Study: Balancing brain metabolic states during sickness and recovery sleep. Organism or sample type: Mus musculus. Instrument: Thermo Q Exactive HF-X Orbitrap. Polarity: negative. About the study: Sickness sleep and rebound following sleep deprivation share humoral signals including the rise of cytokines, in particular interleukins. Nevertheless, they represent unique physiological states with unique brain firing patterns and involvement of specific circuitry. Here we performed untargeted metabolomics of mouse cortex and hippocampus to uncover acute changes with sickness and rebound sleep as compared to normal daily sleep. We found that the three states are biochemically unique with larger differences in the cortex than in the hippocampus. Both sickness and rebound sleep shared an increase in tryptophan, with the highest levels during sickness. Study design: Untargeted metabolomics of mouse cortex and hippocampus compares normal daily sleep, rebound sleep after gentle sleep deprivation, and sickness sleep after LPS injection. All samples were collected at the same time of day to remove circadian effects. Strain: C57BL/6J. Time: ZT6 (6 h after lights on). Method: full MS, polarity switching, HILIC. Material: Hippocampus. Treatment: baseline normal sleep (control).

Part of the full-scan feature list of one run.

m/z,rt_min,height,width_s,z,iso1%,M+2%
115.0762,12.67,5.1e6,8,-,-,-
86.9746,12.72,1.4e7,6,-,-,-
86.9745,12.76,1.4e7,16,-,-,-
78.9589,12.76,6.6e6,7,-,-,-
115.0761,12.78,5.2e6,12,-,-,-
94.9902,12.78,5.1e6,6,-,-,-
91.0218,12.83,6.5e6,36,-,-,-
86.9745,12.87,1.3e7,6,-,-,-
78.9588,12.89,5.7e6,7,-,-,-
274.8814,12.95,9.4e6,66,-,-,-
78.9589,13.02,5.6e6,9,-,-,-
128.0350,13.04,7.9e6,7,-,-,-
115.0761,13.17,5.3e6,10,-,-,-
86.9745,13.19,9.2e6,7,-,-,-
94.9804,13.26,5.7e6,6,-,-,-
174.9561,13.30,1.9e8,6,-,-,-
156.9456,13.30,5.7e7,4,-,-,-
128.0349,13.30,7.5e6,15,-,-,-
86.9744,13.36,1.1e7,8,-,-,-
78.9588,13.36,5.7e6,10,-,-,-
174.9562,13.40,1.9e8,9,-,-,-
156.9457,13.40,5.6e7,10,-,-,-
115.0761,13.40,5.2e6,31,-,-,-
86.9745,13.41,1.1e7,4,-,-,-
128.0350,13.41,7.5e6,9,-,-,-
91.0218,13.49,6.3e6,18,-,-,-
86.9745,13.51,9.7e6,7,-,-,-
156.9457,13.60,4.7e7,9,-,-,-
590.8190,13.69,5.4e6,10,1,3,4
238.8912,13.71,9.4e7,11,1,0,2
118.9419,13.71,7.4e6,8,-,-,-
118.9419,13.75,5.9e6,6,-,-,-
318.8573,13.84,3.3e7,9,1,1,2
86.9745,13.84,9.9e6,10,-,-,-
158.9250,13.84,9.7e6,10,1,3,-
128.0350,13.84,7.4e6,24,-,-,-
157.1230,13.84,5.0e6,17,-,-,-
91.0219,13.92,6.6e6,13,-,-,-
94.9804,13.98,5.1e6,13,-,-,-
115.0762,13.99,5.3e6,11,-,-,-
128.0350,14.01,6.6e6,7,-,-,-
274.8815,14.05,8.0e6,16,-,-,-
238.8913,14.07,6.8e6,4,-,-,-
93.0343,14.07,5.0e6,8,-,-,-
94.9804,14.11,5.2e6,8,-,-,-
238.8913,14.16,6.1e6,4,-,-,-
91.0219,14.24,6.5e6,12,-,-,-
86.9745,14.26,9.2e6,22,-,-,-
156.9457,14.28,4.9e7,39,-,-,-
128.0350,14.31,7.1e6,17,-,-,-
91.0218,14.37,6.5e6,10,-,-,-
94.9804,14.37,5.2e6,20,-,-,-
156.9457,14.43,4.8e7,17,-,-,-
115.0761,14.43,5.3e6,36,-,-,-
274.8814,14.48,8.4e6,31,1,1,-
86.9744,14.56,8.4e6,7,-,-,-
91.0218,14.69,6.5e6,27,-,-,-
86.9745,14.72,8.7e6,10,-,-,-
94.9803,14.72,5.2e6,18,-,-,-
86.9745,14.80,7.5e6,9,-,-,-
93.0343,14.80,5.0e6,24,-,-,-
128.0350,14.86,6.9e6,19,-,-,-
174.9561,14.97,1.5e8,5,-,-,-
156.9456,15.01,4.7e7,19,-,-,-
94.9803,15.01,5.0e6,11,-,-,-
91.0218,15.02,6.9e6,25,-,-,-
86.9744,15.04,7.9e6,4,-,-,-
115.0761,15.06,5.2e6,29,-,-,-
156.9457,15.12,4.4e7,9,-,-,-
86.9745,15.12,7.7e6,10,-,-,-
128.0350,15.17,6.7e6,9,-,-,-
86.9745,15.21,6.9e6,4,-,-,-
156.9457,15.25,4.6e7,8,-,-,-
86.9745,15.25,7.8e6,6,-,-,-
128.0350,15.25,6.5e6,6,-,-,-
174.9562,15.27,1.5e8,8,-,-,-
91.0218,15.27,6.8e6,16,-,-,-
93.0343,15.29,5.2e6,10,-,-,-
156.9457,15.38,4.3e7,29,-,-,-
274.8814,15.42,7.9e6,60,-,-,-
115.0761,15.42,5.3e6,8,-,-,-
128.0350,15.47,6.4e6,12,-,-,-
91.0218,15.51,6.5e6,4,-,-,-
86.9745,15.53,7.3e6,4,-,-,-
157.1230,15.55,5.2e6,21,-,-,-
128.0350,15.62,6.6e6,11,-,-,-
91.0218,15.64,6.9e6,39,-,-,-
115.0761,15.64,5.0e6,7,-,-,-
115.0761,15.72,5.1e6,8,-,-,-
93.0343,15.72,5.1e6,34,-,-,-
128.0350,15.76,6.3e6,6,-,-,-
274.8814,15.76,5.9e6,6,-,-,-
372.9017,15.76,5.1e6,9,1,3,2
196.9382,15.77,1.1e7,6,-,-,-
100.9854,15.85,1.1e7,5,-,-,-
144.9751,15.85,5.2e6,5,-,-,-
128.0350,15.87,5.9e6,14,-,-,-
144.9751,15.91,1.1e7,3,-,-,-
122.9672,15.96,2.0e7,8,1,1,-
144.9751,15.96,1.6e7,3,1,2,-
196.9382,16.00,1.9e7,20,1,1,1
400.8670,16.00,1.2e7,11,1,5,2
258.9124,16.00,5.3e6,8,-,-,-
100.9853,16.02,3.6e7,13,1,1,1
162.9597,16.02,3.5e7,12,1,1,1
228.9313,16.02,2.4e7,11,1,2,1
188.9389,16.02,1.7e7,11,1,2,2
166.9570,16.02,1.3e7,11,1,2,1
334.8955,16.02,1.1e7,11,1,3,2
294.9029,16.02,9.3e6,11,1,4,2
268.9238,16.02,6.4e6,11,1,3,-
184.9675,16.02,6.4e6,11,1,2,2
122.9672,16.04,2.0e7,9,1,1,1
244.9052,16.11,5.2e6,7,-,-,-
204.9128,16.13,9.4e6,7,1,2,6
94.9804,16.13,5.0e6,34,-,-,-
156.9457,16.15,1.1e7,7,-,-,-
138.9411,16.17,7.4e6,9,-,-,-
182.9308,16.17,5.6e6,6,1,2,6
220.8867,16.19,1.2e7,6,1,2,15
72.9695,16.19,6.8e6,6,-,-,-
95.9855,16.19,5.8e6,6,-,-,-
198.9048,16.21,9.9e6,5,-,-,-
116.9592,16.22,6.2e7,7,1,1,6
139.9752,16.28,1.5e7,10,-,-,-
154.9151,16.28,1.2e7,13,-,-,-
72.9695,16.28,9.8e6,12,-,-,-
95.9854,16.28,8.1e6,12,-,-,-
160.9490,16.30,5.4e7,16,1,2,7
236.8606,16.30,3.8e7,11,1,2,22
198.9048,16.30,1.8e7,9,1,2,15
292.8270,16.30,9.4e6,11,1,2,28
374.7724,16.30,7.0e6,12,1,3,35
336.8167,16.30,6.2e6,11,1,3,29
260.9050,16.30,5.2e6,10,1,6,15
116.9592,16.32,6.1e7,10,-,-,-
212.9121,16.34,1.6e7,27,1,1,7
91.0218,16.34,6.0e6,9,-,-,-
128.0349,16.36,5.3e6,11,-,-,-
94.9803,16.37,5.0e6,10,-,-,-
91.0218,16.41,5.9e6,21,-,-,-
156.9457,16.43,1.3e7,15,-,-,-
156.9457,16.49,1.6e7,3,-,-,-
86.9745,16.56,6.6e6,8,1,2,-
86.9745,16.64,7.2e6,14,-,-,-
115.0761,16.68,5.1e6,12,-,-,-
91.0218,16.77,5.7e6,11,-,-,-
156.9457,16.84,3.4e7,23,-,-,-
86.9745,16.84,6.3e6,5,-,-,-
115.0761,16.84,5.0e6,16,-,-,-
274.8814,16.86,5.6e6,138,-,-,-
91.0218,16.98,5.8e6,7,-,-,-
128.0349,16.98,5.4e6,19,-,-,-
156.9457,16.99,3.5e7,10,-,-,-
91.0218,17.03,6.2e6,6,-,-,-
91.0218,17.09,5.7e6,8,-,-,-
115.0761,17.09,5.3e6,15,-,-,-
174.9562,17.11,1.2e8,50,-,-,-
156.9457,17.20,3.6e7,12,-,-,-
86.9744,17.28,7.1e6,7,-,-,-
156.9456,17.31,3.4e7,8,-,-,-
174.9562,17.35,1.2e8,26,-,-,-
128.0349,17.35,5.5e6,15,-,-,-
86.9745,17.52,7.1e6,28,-,-,-
115.0761,17.52,5.2e6,8,-,-,-
91.0218,17.54,5.5e6,15,-,-,-
128.0350,17.56,5.8e6,6,-,-,-
86.9744,17.60,6.0e6,7,-,-,-
156.9457,17.67,3.3e7,10,-,-,-
115.0761,17.69,5.1e6,16,-,-,-
128.0349,17.71,5.7e6,14,-,-,-
174.9562,17.82,1.2e8,24,1,1,1
86.9745,17.99,6.3e6,7,-,-,-
128.0350,18.07,5.6e6,16,-,-,-
174.9562,18.12,1.1e8,17,-,-,-
128.0349,18.14,5.7e6,5,-,-,-
91.0218,18.14,5.4e6,18,-,-,-
115.0761,18.14,5.1e6,5,-,-,-
156.9457,18.18,3.3e7,7,-,-,-
128.0350,18.23,6.0e6,10,-,-,-
156.9457,18.25,3.2e7,9,-,-,-
86.9744,18.37,6.5e6,7,-,-,-
128.0349,18.37,5.8e6,8,-,-,-
86.9745,18.46,6.6e6,7,-,-,-
128.0349,18.46,6.1e6,10,-,-,-
174.9562,18.57,1.2e8,16,-,-,-
156.9457,18.57,3.4e7,16,-,-,-
174.9561,18.70,1.2e8,6,-,-,-
350.9198,18.70,3.4e7,145,-,-,-
156.9456,18.70,3.3e7,6,-,-,-
86.9745,18.70,7.3e6,14,-,-,-
526.8835,18.70,7.1e6,134,-,-,-
156.9457,18.80,3.3e7,9,-,-,-
91.0218,18.89,5.0e6,14,-,-,-
128.0349,18.97,6.8e6,19,-,-,-
128.0349,19.04,6.4e6,8,-,-,-
128.0351,19.33,6.9e6,16,-,-,-
94.9804,19.37,7.1e6,18,-,-,-
219.1749,19.38,1.4e7,9,1,16,1
128.0350,19.54,9.6e6,16,-,-,-
